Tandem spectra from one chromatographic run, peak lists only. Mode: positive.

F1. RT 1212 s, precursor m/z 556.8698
554.877(46)
554.369(82)
553.849(12)
486.976(6)
451.246(7)
439.325(5)
355.131(5)
354.978(8)
351.153(5)
337.278(6)
287.132(9)
286.979(6)
282.981(7)
245.076(5)
226.952(100)
218.971(7)
218.915(17)
218.874(5)
217.077(11)
216.922(93)
200.950(5)
196.131(6)
172.982(6)
158.963(80)
149.108(8)
148.935(6)
146.995(6)
115.074(7)

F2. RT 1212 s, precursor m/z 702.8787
685.438(2)
430.915(6)
362.930(16)
294.941(5)
251.036(4)
227.955(3)
226.951(100)
218.920(5)
158.964(36)

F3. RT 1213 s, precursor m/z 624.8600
623.035(15)
622.031(100)
558.016(3)
540.006(10)
477.988(3)
393.972(3)
353.950(2)
351.966(2)
226.950(23)
218.916(3)
216.922(12)
200.953(2)
158.964(9)

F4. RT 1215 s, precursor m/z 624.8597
623.031(21)
622.030(100)
559.518(2)
558.017(5)
541.017(3)
540.007(11)
477.987(3)
475.996(3)
455.979(4)
415.975(2)
393.966(3)
352.899(2)
331.953(4)
226.952(28)
218.918(6)
216.924(17)
158.963(7)

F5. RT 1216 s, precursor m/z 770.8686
498.897(4)
431.912(2)
430.915(10)
362.925(24)
294.940(7)
227.956(3)
226.951(100)
216.928(2)
158.965(19)

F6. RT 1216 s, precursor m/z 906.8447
902.527(3)
661.186(3)
634.887(5)
566.884(13)
548.829(4)
499.901(3)
498.900(13)
430.913(55)
429.089(6)
422.888(3)
420.880(3)
363.931(10)
362.931(45)
359.028(5)
356.066(3)
355.072(4)
352.903(4)
299.059(3)
297.079(4)
294.936(13)
251.042(4)
227.952(5)
226.951(100)
225.041(3)
223.062(3)
216.922(4)
162.052(3)
158.964(13)

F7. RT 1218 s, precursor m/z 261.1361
259.157(71)
224.155(95)
220.096(81)
186.039(100)

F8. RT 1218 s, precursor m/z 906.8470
702.863(4)
634.886(5)
566.885(11)
498.909(13)
431.177(3)
430.915(55)
429.090(7)
420.890(6)
410.855(3)
377.244(8)
362.927(52)
361.212(3)
359.030(4)
355.075(4)
352.895(3)
299.061(5)
294.939(10)
281.068(3)
251.039(3)
232.900(4)
227.949(6)
226.952(100)
226.908(4)
225.046(3)
223.059(3)
200.953(4)
193.145(3)
158.968(11)

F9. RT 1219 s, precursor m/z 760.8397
691.501(8)
674.504(4)
626.967(3)
581.684(3)
556.864(3)
537.346(4)
488.867(4)
478.994(3)
430.921(8)
420.882(15)
362.926(12)
355.003(3)
354.893(12)
353.035(3)
352.899(18)
332.835(3)
294.938(5)
284.953(4)
283.981(3)
234.895(5)
227.955(4)
226.952(100)
225.082(3)
218.919(15)
217.936(3)
216.925(48)
200.948(4)
158.963(14)

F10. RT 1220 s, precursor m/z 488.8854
487.360(100)
447.352(3)
446.346(3)
445.369(2)
444.351(5)
440.271(3)
315.076(3)
287.149(3)
270.745(2)
227.956(2)
226.951(19)
223.113(2)
218.923(8)
216.920(35)
216.103(3)
158.963(18)
148.981(3)
148.937(3)

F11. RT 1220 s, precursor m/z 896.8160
624.851(11)
558.851(11)
556.861(17)
498.901(15)
490.871(16)
488.877(20)
454.961(9)
430.916(37)
422.885(13)
420.888(58)
362.927(29)
354.892(9)
352.899(40)
331.160(8)
294.934(13)
286.906(12)
284.912(8)
282.978(8)
263.153(8)
251.024(11)
242.928(9)
238.991(9)
227.962(8)
226.951(100)
218.922(8)
216.921(48)
168.961(7)
158.963(13)

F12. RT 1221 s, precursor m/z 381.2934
338.229(8)
337.226(18)
336.228(100)
322.205(11)
321.196(8)
320.190(15)
308.197(14)
295.204(7)
293.182(10)
292.174(14)
291.171(68)
279.169(19)
263.139(23)
236.126(22)
234.114(58)
227.160(6)
225.160(21)
206.119(24)
182.120(10)
180.102(16)
178.131(10)
178.088(26)
166.081(7)
165.077(7)
157.130(6)
128.102(6)
126.091(27)
112.075(19)

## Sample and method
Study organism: Colostethus panamansis
Instrument: maXis
Extract: ethyl acetate
Setting: dorsal skin
Medium: R2A broth
Study: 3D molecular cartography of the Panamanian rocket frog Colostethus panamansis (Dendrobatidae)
